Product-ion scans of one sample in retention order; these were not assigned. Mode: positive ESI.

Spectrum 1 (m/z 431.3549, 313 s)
strong (>30%): 195.0362 237.0833
medium (5-30%): 116.9682 167.0717 431.3529
weak (<5%): 134.9767 152.9889 193.0841 207.0999

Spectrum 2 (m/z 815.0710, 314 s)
strong (>30%): 427.0152 603.0317 621.0402 797.0624 815.0698
medium (5-30%): 324.9088 540.4749 664.4648
weak (<5%): 340.9067 445.0284 445.0582 516.9208 601.1218 723.5372 723.5588 724.5533 725.5713

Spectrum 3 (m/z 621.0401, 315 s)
strong (>30%): 427.0117 603.0352 621.0426
medium (5-30%): 232.9818 324.9037 509.1934 565.2600
weak (<5%): 148.8934 342.9229 384.9684 445.0186

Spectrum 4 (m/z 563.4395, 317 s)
strong (>30%): 563.4455
medium (5-30%): 59.0633 195.0457 369.0379 369.2650 371.0562
weak (<5%): 329.0034

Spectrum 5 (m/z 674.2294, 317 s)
strong (>30%): 614.1841 616.1804
medium (5-30%): 441.9923 557.1711 674.2275
weak (<5%): 479.9628 596.9930 618.0197 636.0134 638.1652

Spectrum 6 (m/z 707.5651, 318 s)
strong (>30%): 648.4989 707.5721
medium (5-30%): 524.5063
weak (<5%): 184.0737 500.4795 647.4658 651.4327

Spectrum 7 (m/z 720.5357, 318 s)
strong (>30%): 720.5351
medium (5-30%): 500.4853 616.1743 621.3561
weak (<5%): 616.1945 703.1193

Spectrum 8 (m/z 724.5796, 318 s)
strong (>30%): 541.4798 665.4719
medium (5-30%): 501.4939 540.4729 664.4790
weak (<5%): 146.9836 540.5003

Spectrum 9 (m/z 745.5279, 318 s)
strong (>30%): 713.4890
medium (5-30%): 219.1751 449.2032 745.5374
weak (<5%): 220.1766 633.3318 689.4069 713.4574

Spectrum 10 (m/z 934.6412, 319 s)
strong (>30%): 934.6431
medium (5-30%): 527.3006 581.2404 637.3049 731.4048 749.4209 749.4314 749.4642 861.5557
weak (<5%): 415.1817 471.2488 563.2267 693.3813 805.5024

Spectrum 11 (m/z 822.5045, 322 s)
strong (>30%): 822.5045
medium (5-30%): 184.0730
weak (<5%): 304.0218 382.1822 386.1703 548.2733 586.3246 604.3302 616.1727 628.3749 763.4359 763.4632 763.4943 766.4286 766.4435 804.2908 804.5471 819.8776

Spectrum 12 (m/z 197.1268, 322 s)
strong (>30%): 116.9688 117.9703 155.0818 197.1279
medium (5-30%): 88.9398 89.9425 113.0347 113.0432 114.9512 118.9735

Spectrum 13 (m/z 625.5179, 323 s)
strong (>30%): 195.0361 625.5195
medium (5-30%): 116.9684
weak (<5%): 152.9879 339.2933 431.3542 565.4345

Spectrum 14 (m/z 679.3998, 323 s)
strong (>30%): 679.3961
medium (5-30%): 59.0643 619.1945 621.3405
weak (<5%): 217.0314 485.1187 485.3828 618.1891 619.1770 621.4202 621.4739 677.2110

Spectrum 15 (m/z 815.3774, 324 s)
strong (>30%): 195.0358 427.0131 603.0350 621.0419 797.0527
medium (5-30%): 116.9693 362.1735 609.2689 609.2964 621.2003 621.3550 797.0766
weak (<5%): 152.9858 184.0782 217.0174 232.9854 324.9133 340.8954 389.1901 411.0560 619.1359 755.0547

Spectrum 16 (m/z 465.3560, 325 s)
strong (>30%): 430.3783 432.3613
medium (5-30%): 165.0903 166.0621 166.0956 429.0161 429.3735 448.3870 465.3584
weak (<5%): 163.1138 177.0924 195.0387 402.3445

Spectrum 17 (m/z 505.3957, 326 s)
strong (>30%): 59.0635 167.0709 445.3692 505.3982
medium (5-30%): 151.0715 165.0902 195.0387 203.1039 209.0788 311.1796 357.3460 463.3947 487.3925
weak (<5%): 417.3845

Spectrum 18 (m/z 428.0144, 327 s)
strong (>30%): 116.9692 195.0341
medium (5-30%): 196.0330

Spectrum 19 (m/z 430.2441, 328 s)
strong (>30%): 165.0912 166.0944
medium (5-30%): 149.0953 150.1000 163.1117 164.1151 175.1115 177.0909 178.0948 191.1069 192.1096 205.1223 206.1251 219.1387 220.1408 290.2201 402.3478 412.3656
weak (<5%): 137.0959 201.1261 233.1534 304.2394

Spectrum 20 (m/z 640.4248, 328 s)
strong (>30%): 195.0361 429.3707 640.4289
medium (5-30%): 165.0901 446.3808 623.3226 623.4094
weak (<5%): 116.9683 134.9765 216.1438 623.3008 623.3929

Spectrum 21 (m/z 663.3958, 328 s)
strong (>30%): 217.0182 663.3994
medium (5-30%): 469.3326 469.3688

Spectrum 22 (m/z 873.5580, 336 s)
strong (>30%): 613.5176
medium (5-30%): 327.2907
weak (<5%): 269.2272 599.5108 807.5102 814.5444

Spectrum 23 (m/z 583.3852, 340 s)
strong (>30%): 195.0350 219.1742 371.0551 583.3846
medium (5-30%): 389.0649 565.0937
weak (<5%): 116.9664 116.9766 134.9776 238.0873 329.0079 566.3577

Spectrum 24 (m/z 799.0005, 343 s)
strong (>30%): 217.0174 411.0474 595.4627 605.0757 719.4829 781.1119
medium (5-30%): 146.9792 587.0719 595.4832 719.4545
weak (<5%): 184.0726

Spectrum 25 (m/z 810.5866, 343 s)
strong (>30%): 616.1803
medium (5-30%): 184.0741 557.1646
weak (<5%): 625.5272 725.5535

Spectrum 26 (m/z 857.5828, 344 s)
strong (>30%): 184.0734 857.5826
medium (5-30%): 830.5789
weak (<5%): 125.0030 185.0763 186.0790 502.3287 526.3446 544.3373 603.2851 663.5058 672.4617 797.5010 802.5422 830.5507 852.5774

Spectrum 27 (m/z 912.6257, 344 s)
strong (>30%): 852.5491 854.5742 912.6129
medium (5-30%): 184.0734 526.3354 608.3304 652.5413 718.5324 718.5944 793.4938
weak (<5%): 161.1463 526.3196 717.4244 793.4667 853.5684 894.5271 894.5397

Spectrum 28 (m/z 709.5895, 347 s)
strong (>30%): 709.5884
medium (5-30%): 526.5173 650.5111
weak (<5%): 86.0976 496.5201 502.4874 707.3337

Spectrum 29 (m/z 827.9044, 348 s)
strong (>30%): 184.0734 809.5932
medium (5-30%): 185.0775 769.5675 802.5504 806.5575 807.5777
weak (<5%): 525.3958 768.5126 801.5536

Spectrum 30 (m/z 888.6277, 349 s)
strong (>30%): 830.5721
medium (5-30%): 184.0738 628.5396 888.6241

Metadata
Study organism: Homo sapiens/Rattus norvegicus
This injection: method: QTOF positive mode
Data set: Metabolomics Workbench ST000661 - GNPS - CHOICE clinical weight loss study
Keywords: Metabolomics Workbench, ST000661, MS analysis
MassIVE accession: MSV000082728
